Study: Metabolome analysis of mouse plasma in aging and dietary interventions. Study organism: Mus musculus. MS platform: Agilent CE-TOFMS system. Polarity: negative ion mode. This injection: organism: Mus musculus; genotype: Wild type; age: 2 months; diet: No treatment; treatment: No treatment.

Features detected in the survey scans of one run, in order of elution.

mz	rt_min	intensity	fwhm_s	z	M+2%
118.236	6.34	2.0e3	11	-	-
118.806	6.34	1.7e3	9	-	-
61.673	6.34	1.6e3	14	-	-
60.166	6.35	7.0e3	9	-	-
60.337	6.35	5.0e3	11	-	-
60.577	6.35	3.8e3	7	-	-
92.335	6.35	3.2e3	14	-	-
121.386	6.35	1.9e3	10	-	-
61.728	6.35	1.6e3	3	-	-
58.749	6.36	4.2e3	5	-	-
152.059	6.36	2.3e3	4	-	-
77.022	6.36	1.5e3	13	-	-
122.041	6.37	2.7e3	13	-	-
120.172	6.38	7.4e3	37	-	-
61.463	6.38	1.8e3	7	-	-
60.672	6.39	3.2e3	4	-	-
92.313	6.40	3.7e3	26	-	-
120.996	6.40	2.3e3	6	-	-
194.984	6.43	2.2e3	7	-	-
118.134	6.43	2.1e3	9	-	-
121.278	6.44	2.0e3	6	-	-
58.941	6.45	4.5e3	7	-	-
60.428	6.46	4.5e3	3	-	-
120.945	6.46	2.4e3	8	-	-
152.063	6.46	2.2e3	17	-	-
62.108	6.46	1.4e3	5	-	-
72.995	6.46	1.4e3	53	-	-
92.218	6.47	4.5e3	19	-	-
61.281	6.47	2.2e3	11	-	-
118.172	6.47	2.0e3	7	-	-
118.717	6.48	1.6e3	5	-	-
92.190	6.49	4.8e3	6	-	-
75.980	6.49	2.3e3	30	-	-
92.458	6.49	2.2e3	5	-	-
61.399	6.49	1.9e3	6	-	-
344.976	6.49	1.3e3	55	-	-
62.066	6.50	1.5e3	9	-	-
60.536	6.53	3.9e3	5	-	-
58.691	6.55	4.3e3	4	-	-
164.055	6.55	1.6e3	310	-	-
